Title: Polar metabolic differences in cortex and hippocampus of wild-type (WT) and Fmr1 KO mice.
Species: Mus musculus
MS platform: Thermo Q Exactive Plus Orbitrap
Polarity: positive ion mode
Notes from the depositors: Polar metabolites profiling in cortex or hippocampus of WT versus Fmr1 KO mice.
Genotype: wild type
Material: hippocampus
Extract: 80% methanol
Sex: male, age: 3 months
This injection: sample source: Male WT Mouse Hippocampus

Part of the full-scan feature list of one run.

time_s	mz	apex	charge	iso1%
349	735.571	2.5e5	-	-
349	172.116	2.3e5	-	-
349	836.541	1.9e5	-	-
349	105.057	1.8e5	-	-
351	235.165	1.1e6	-	-
351	359.103	4.8e5	-	-
351	152.062	1.6e5	-	-
351	237.164	1.5e5	-	-
351	576.127	1.4e5	-	-
351	170.081	1.2e5	-	-
351	762.598	1.2e5	-	-
352	137.028	8.6e5	-	-
352	270.085	5.4e5	-	-
352	443.152	2.3e5	-	-
352	150.064	2.2e5	-	-
352	134.118	2.1e5	-	-
352	601.333	1.4e5	-	-
352	178.086	1.4e5	-	-
352	288.191	1.4e5	-	-
352	105.037	1.3e5	-	-
352	104.055	1.3e5	-	-
352	481.240	1.2e5	-	-
352	502.316	9.3e4	-	-
354	137.062	8.7e5	-	-
354	175.071	6.2e5	-	-
354	137.054	5.9e5	-	-
354	87.027	4.4e5	-	-
354	137.032	4.4e5	-	-
354	118.099	3.6e5	-	-
354	118.094	2.6e5	-	-
354	212.090	2.0e5	-	-
354	418.139	1.9e5	-	-
354	106.049	1.9e5	-	-
354	348.169	1.4e5	-	-
354	86.098	1.1e5	-	-
355	102.055	8.9e5	-	-
355	126.066	8.8e5	-	-
355	575.124	5.7e5	-	-
355	258.108	5.2e5	-	-
355	137.034	3.9e5	-	-
355	393.168	2.1e5	-	-
355	81.045	1.7e5	-	-
355	151.056	1.7e5	-	-
355	118.077	1.5e5	-	-
355	130.065	1.4e5	-	-
355	143.073	1.3e5	-	-
355	388.342	1.3e5	-	-
356	164.092	6.9e5	-	-
356	131.163	3.2e5	-	-
356	151.058	2.7e5	-	-
356	627.534	1.7e5	-	-
356	243.186	1.6e5	-	-
356	195.123	1.5e5	-	-
356	171.138	1.4e5	-	-
358	214.091	7.4e5	-	-
358	137.063	5.4e5	-	-
358	132.081	4.9e5	-	-
358	176.128	3.8e5	-	-
358	409.116	1.7e5	-	-
358	309.042	1.6e5	-	-
358	365.127	1.6e5	-	-
358	85.048	1.5e5	-	-
358	116.107	1.3e5	-	-
358	189.068	1.2e5	-	-
358	117.057	9.8e4	-	-
359	118.065	7.4e5	1	13
359	144.081	7.2e5	-	-
359	159.092	6.9e5	-	-
359	843.795	2.3e5	-	-
359	210.196	1.6e5	-	-
359	151.096	1.2e5	-	-
359	169.097	1.0e5	-	-
359	178.036	8.5e4	-	-
361	166.107	4.5e5	-	-
361	150.055	3.5e5	-	-
361	170.060	3.4e5	-	-
361	479.149	2.3e5	-	-
361	284.160	1.9e5	-	-
361	294.181	1.8e5	-	-
361	125.071	1.4e5	-	-
361	189.077	1.4e5	-	-
361	227.079	1.4e5	-	-
361	269.211	1.1e5	-	-
361	341.182	1.1e5	-	-
361	373.061	8.7e4	-	-
361	245.167	8.4e4	-	-
361	175.108	8.4e4	-	-
362	113.054	1.1e6	-	-
362	129.066	1.1e6	-	-
362	246.164	4.1e5	-	-
362	322.187	2.9e5	-	-
362	658.238	1.0e5	-	-
364	171.076	8.9e5	-	-
364	119.086	5.1e5	-	-
364	147.076	4.4e5	-	-
364	138.059	3.3e5	-	-
364	143.082	3.3e5	-	-
364	393.177	1.7e5	-	-
364	246.108	1.6e5	-	-
364	327.166	1.5e5	-	-
